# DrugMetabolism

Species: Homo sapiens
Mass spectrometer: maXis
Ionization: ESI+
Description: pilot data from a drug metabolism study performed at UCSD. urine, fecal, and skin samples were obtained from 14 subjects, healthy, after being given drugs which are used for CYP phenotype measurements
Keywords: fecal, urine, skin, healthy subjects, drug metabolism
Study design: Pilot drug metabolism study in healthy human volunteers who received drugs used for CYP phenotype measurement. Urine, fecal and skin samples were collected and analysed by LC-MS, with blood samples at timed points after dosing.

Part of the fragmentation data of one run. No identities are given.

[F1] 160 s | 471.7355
m/z: 86.0956 132.0996 133.1030 245.1856 246.1871 324.1426 383.1944 392.1854 397.1790 448.4995
abundance: 100 54 12 13 6 6 11 4 5 4

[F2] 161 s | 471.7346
m/z: 86.0949 132.0998 155.1034 262.1054 297.1760 325.1409 358.1067 397.6940 406.1913 411.1595
abundance: 86 100 44 37 66 50 35 64 37 44

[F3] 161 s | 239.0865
m/z: 93.0931 151.0402 179.0688 180.0710 193.0837 196.8559 199.0058 203.0728 221.0771 239.0893
abundance: 5 5 76 14 81 5 5 5 24 100

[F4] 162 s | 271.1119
m/z: 148.0345 271.1129
abundance: 10 100

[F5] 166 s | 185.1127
m/z: 84.9592 125.9856 142.0611 143.9618 159.0305 161.0993 161.9760 162.0032 163.1139 185.1124
abundance: 21 11 9 9 9 13 13 12 24 100

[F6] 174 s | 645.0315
m/z: 83.0216 167.0856 200.8786 201.0496 334.9601 409.8970 463.8129 529.9349 567.0128 580.7548
abundance: 65 65 47 47 62 62 58 47 100 55

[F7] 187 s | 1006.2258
m/z: 118.9673 220.9508 311.0012 644.0129 645.0031 739.8120 776.6793 799.6479 828.7397 991.6682
abundance: 11 10 9 100 14 10 9 9 10 13

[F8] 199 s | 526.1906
m/z: 195.9545 274.9915 297.9635 363.1786 407.1192 425.1283 443.1456 444.1354 507.1744 524.2371
abundance: 22 19 15 15 12 29 100 22 15 11

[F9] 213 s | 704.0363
m/z: 79.0289 188.9113 392.1040 432.1367 464.9192 562.8952 584.7314 643.9523 644.0042 645.0306
abundance: 8 9 8 11 8 8 8 19 100 35

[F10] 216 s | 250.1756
m/z: 184.9469 208.8565 223.1003 242.9627 250.1763
abundance: 3 5 3 4 100

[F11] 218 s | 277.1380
m/z: 149.0275 266.0970 275.2682 277.1402
abundance: 7 5 4 100

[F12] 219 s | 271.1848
m/z: 84.9596 118.9000 163.1089 230.9913 255.1378 271.1881
abundance: 7 12 9 10 7 100

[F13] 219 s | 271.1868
m/z: 80.9465 82.9435 131.0823 137.0987 163.1498 199.0917 255.1622 265.0905 271.1870
abundance: 7 6 5 9 6 5 5 5 100

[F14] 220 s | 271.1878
m/z: 189.0476 233.2971 248.2197 253.1754 256.2627 271.1877
abundance: 20 21 11 18 44 100

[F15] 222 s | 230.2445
m/z: 211.1305 212.2346 219.9710 230.2453
abundance: 5 8 11 100

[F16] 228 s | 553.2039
m/z: 89.0628 183.0121 252.0514 255.2281 268.8809 343.7838 377.1698 493.2176 506.8303 553.2025
abundance: 11 10 9 9 10 9 37 9 9 100

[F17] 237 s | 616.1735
m/z: 134.0157 196.9581 246.9182 248.9746 267.9382 352.9493 415.9600 540.0040 614.2704 616.1803
abundance: 26 27 30 34 46 31 38 66 35 100

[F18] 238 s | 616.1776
m/z: 252.9315 347.1624 392.8376 414.8727 455.9690 491.9603 510.7367 515.3066 534.3857 599.9481
abundance: 69 65 94 65 67 65 65 76 67 100

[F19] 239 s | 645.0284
m/z: 176.0356 396.7962 445.8029 451.8229 459.9370 500.7154 542.7979 555.9490 574.9232 643.3270
abundance: 93 79 88 86 100 79 83 67 88 69

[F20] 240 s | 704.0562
m/z: 250.8053 288.9085 389.0313 393.3125 437.2017 488.7977 541.6572 644.0181 645.0101 646.0195
abundance: 14 13 13 17 15 15 13 100 19 17

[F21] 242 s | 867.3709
m/z: 83.0214 128.0467 138.9066 223.0925 437.1935 453.1700 454.1606 455.1696 583.1276 720.9481
abundance: 9 7 7 8 15 100 27 24 7 7

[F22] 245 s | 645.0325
m/z: 184.1327 241.0602 271.0136 282.8594 321.8561 400.4806 432.0067 442.9997 449.8824 545.3004
abundance: 72 100 60 63 65 58 67 50 62 48

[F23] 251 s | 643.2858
m/z: 199.1247 295.9390 335.0814 385.0193 463.2199 463.3006 481.0343 503.1146 641.3189 643.2785
abundance: 11 11 9 10 19 10 10 9 10 100

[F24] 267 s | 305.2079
m/z: 90.9746 208.1109 289.2299 303.2740 305.2069
abundance: 8 8 13 5 100

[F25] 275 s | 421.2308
m/z: 132.9870 222.0556 233.0299 242.8413 290.1810 294.1373 313.2150 363.2847 419.1833 421.2358
abundance: 21 9 8 9 9 9 11 10 65 100

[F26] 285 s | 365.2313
m/z: 155.1139 190.8431 207.9869 209.1293 213.0015 250.8792 273.1811 302.9098 355.2464 365.2287
abundance: 8 9 12 8 7 10 9 7 8 100

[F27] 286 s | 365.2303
m/z: 90.9757 197.9909 214.0064 222.9524 243.8658 282.9774 293.0115 305.1706 329.2391 348.2890
abundance: 64 100 50 56 68 50 48 88 78 52

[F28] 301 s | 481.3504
m/z: 133.1012 261.1387 291.2293 339.2455 340.2501 423.3564 431.3560 479.3330 479.3715 481.3501
abundance: 8 9 14 20 9 7 10 12 19 100

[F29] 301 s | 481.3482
m/z: 302.2146 320.2305 337.1946 339.2508 364.8725 415.3379 442.3326 448.3497 479.3679 481.3506
abundance: 6 10 6 6 8 7 6 7 14 100

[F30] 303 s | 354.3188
m/z: 99.0574 110.8678 131.0859 143.0877 210.9035 313.2939 331.3007 332.3056 350.3375 354.3170
abundance: 18 11 18 11 12 30 100 14 12 19

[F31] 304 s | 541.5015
m/z: 111.1165 179.1731 256.2601 263.2375 298.1009 422.3981 489.1960 501.2902 521.2718 541.5008
abundance: 10 10 10 11 9 11 11 11 14 100

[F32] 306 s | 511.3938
m/z: 135.1123 147.1124 175.1445 195.1350 217.9529 316.2369 457.3594 479.2154 509.2886 509.3807
abundance: 9 9 14 16 9 12 9 10 9 100

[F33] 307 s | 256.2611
m/z: 80.9455 85.0979 118.9574 174.1038 175.9727 212.8496 238.9304 251.9031
abundance: 100 94 65 35 35 61 53 53

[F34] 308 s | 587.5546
m/z: 120.0784 199.1125 253.2185 293.8086 312.7641 334.0062 335.2752 497.7024 527.3124 587.5493
abundance: 7 6 12 7 7 8 7 7 7 100

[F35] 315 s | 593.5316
m/z: 163.1492 177.1658 245.2228 361.2333 575.4509 575.4929 575.5264 576.5360 591.4551 593.5319
abundance: 11 14 13 12 13 17 27 15 28 100

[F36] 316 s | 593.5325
m/z: 263.2344 297.2359 341.2461 539.3552 557.4694 575.5220 576.5212 590.5492 591.4517 593.5318
abundance: 13 15 13 13 17 26 19 14 15 100

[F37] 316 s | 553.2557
m/z: 153.0913 304.1441 334.8943 519.3198 533.4360 550.6276 551.3409 551.4123 551.6301 553.2523
abundance: 10 12 10 11 12 45 12 14 38 100

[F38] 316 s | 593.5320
m/z: 181.1199 186.0509 196.0372 247.2392 279.2262 325.2056 539.4144 591.3838 591.4580 593.5346
abundance: 13 10 14 11 19 11 12 14 14 100

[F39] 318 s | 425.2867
m/z: 186.9459 190.9999 256.8235 291.2275 295.0880 319.1954 359.3253 405.2964 423.3752 425.2870
abundance: 8 9 7 9 6 7 7 8 8 100

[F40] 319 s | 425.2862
m/z: 151.0930 256.2692 281.2417 302.1418 315.1210 355.0377 387.3228 392.3578 407.2986 425.2860
abundance: 10 11 11 12 13 10 13 9 11 100

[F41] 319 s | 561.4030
m/z: 200.0074 207.1742 225.1828 243.1943 253.1664 282.2767 421.2863 521.2715 558.3722 559.3956
abundance: 17 22 31 15 19 27 20 15 16 100

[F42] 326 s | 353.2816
m/z: 75.0244 77.0042 101.0405 117.0761 131.0867 245.2113 291.3058 295.2833 307.1537 331.3013
abundance: 40 94 67 53 46 40 43 70 47 100

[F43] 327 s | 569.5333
m/z: 167.1329 283.2813 328.3369 535.3326 549.4543 551.5274 552.5182 566.4462 566.5790 569.5322
abundance: 3 5 4 4 7 4 6 5 4 100

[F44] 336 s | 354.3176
m/z: 113.0774 117.0718 129.0707 131.0878 147.0807 313.2874 331.2982 332.3036 349.3138 354.3181
abundance: 12 11 17 23 13 34 100 20 14 42

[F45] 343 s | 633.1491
m/z: 281.2582 335.2212 355.0719 371.1073 372.0948 373.0923 374.0841 631.3943 631.4534 633.1523
abundance: 4 4 7 4 7 4 6 4 8 100

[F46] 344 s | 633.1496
m/z: 223.0634 268.9937 301.0597 356.0709 357.0639 371.1034 372.1028 373.1011 631.4462 633.1498
abundance: 4 3 4 4 3 5 4 10 4 100

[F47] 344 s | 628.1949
m/z: 223.0607 299.0580 355.0703 356.0716 357.0693 371.0993 372.1002 373.0940 445.1215 446.1225
abundance: 100 46 85 71 41 82 60 32 42 28

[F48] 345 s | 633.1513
m/z: 223.0662 329.2419 331.0997 332.1029 343.1063 372.1087 615.4547 630.2344 631.4526 633.1514
abundance: 9 12 16 24 11 10 9 15 20 100

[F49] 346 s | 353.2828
m/z: 127.0939 137.0219 137.0565 221.0518 285.0734 295.2581 313.2836 314.2885 331.3285 351.1748
abundance: 81 94 100 78 89 94 81 83 81 97

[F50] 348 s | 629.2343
m/z: 268.9945 281.2466 299.0540 331.1040 332.1059 343.0962 344.1033 391.1983 627.4386 629.2332
abundance: 6 11 5 100 6 14 8 9 10 37

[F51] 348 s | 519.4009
m/z: 129.0708 165.1257 173.1319 175.1096 184.0734 239.1597 267.1172 279.2307 339.3184 501.3931
abundance: 14 18 13 13 18 100 13 14 13 17

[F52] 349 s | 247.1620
m/z: 124.0859 125.0870 148.0845 165.1151 167.1199 185.1191 201.1259 203.1335 204.8561 206.1402
abundance: 100 14 12 4 3 5 4 3 6 7

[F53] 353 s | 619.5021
m/z: 212.9138 269.9390 337.2309 339.2530 393.9692 415.9728 477.9798 540.0048 558.0161 617.4727
abundance: 7 9 22 18 11 12 9 35 13 100

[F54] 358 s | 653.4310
m/z: 281.2466 299.2403 371.1692 373.1901 389.1774 391.1978 392.1945 393.1964 394.1914 615.4555
abundance: 21 16 42 21 16 100 18 53 15 37

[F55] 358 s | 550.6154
m/z: 133.9324 254.8235 277.2560 300.8051 362.2360 415.3465 480.9124 515.4774 533.4638 547.4071
abundance: 54 86 56 70 57 64 56 60 74 100

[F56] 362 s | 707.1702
m/z: 223.0559 299.0675 356.0726 357.0646 372.0998 373.0891 431.0974 446.1112 447.1167 707.1708
abundance: 5 2 2 7 6 4 2 2 3 100

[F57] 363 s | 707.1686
m/z: 225.0665 281.0505 299.0552 356.0656 357.0701 373.0998 431.0829 447.1209 705.5021 707.1686
abundance: 2 2 2 2 4 4 2 2 2 100

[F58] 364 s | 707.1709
m/z: 348.8606 355.0672 356.0655 371.1053 371.1629 373.0928 420.7494 446.1301 530.1924 707.1698
abundance: 2 2 4 3 2 6 2 3 2 100

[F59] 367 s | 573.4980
m/z: 117.0897 294.8978 299.2560 317.2061 321.2328 325.2990 407.1938 430.9552 437.1929 573.5009
abundance: 9 8 10 10 9 11 9 8 8 100

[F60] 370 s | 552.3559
m/z: 96.9194 133.9792 158.9634 282.2793 296.2542 302.9510 326.6696 359.7512 549.4623 550.6307
abundance: 6 5 6 13 10 6 5 6 7 100
